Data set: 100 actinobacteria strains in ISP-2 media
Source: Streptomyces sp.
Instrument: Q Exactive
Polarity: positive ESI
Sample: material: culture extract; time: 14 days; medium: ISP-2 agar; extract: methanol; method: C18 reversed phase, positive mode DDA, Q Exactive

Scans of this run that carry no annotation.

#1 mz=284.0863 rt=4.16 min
mz_values <- c(194.117, 284.087, 240.123, 240.097, 123.080, 138.055, 238.143)
intensity_values <- c(999, 586, 277, 101, 40, 22, 21)

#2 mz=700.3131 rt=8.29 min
mz_values <- c(659.287, 660.291, 700.314)
intensity_values <- c(999, 177, 167)

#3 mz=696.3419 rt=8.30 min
mz_values <- c(581.243, 525.180, 637.306, 582.247, 638.309, 526.184, 393.086, 469.117, 337.024)
intensity_values <- c(999, 324, 278, 185, 65, 42, 34, 25, 22)

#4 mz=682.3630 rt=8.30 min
mz_values <- c(581.243, 637.305, 525.180, 584.252, 582.247, 123.042, 583.249, 638.306, 528.189, 585.252, 123.080, 640.316, 527.186, 137.057, 526.183, 197.079, 529.191, 237.109, 181.083, 393.087, 179.068, 113.060, 193.083, 469.118, 279.120, 195.099, 125.060, 540.495)
intensity_values <- c(999, 375, 270, 221, 201, 105, 80, 76, 69, 68, 46, 45, 44, 43, 43, 40, 38, 38, 28, 26, 25, 25, 24, 22, 22, 22, 20, 20)

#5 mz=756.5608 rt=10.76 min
mz_values <- c(164.008, 615.532, 120.966, 593.551, 226.952, 713.466, 615.494, 616.539, 594.554, 714.472, 441.238, 345.277, 158.964, 227.955, 614.520, 415.221, 123.042, 145.998, 592.537, 616.497, 699.513, 205.035, 362.926, 109.101, 331.262, 228.956)
intensity_values <- c(999, 537, 477, 459, 296, 275, 127, 122, 103, 89, 80, 71, 69, 65, 45, 40, 39, 38, 32, 30, 27, 27, 26, 24, 22, 21)
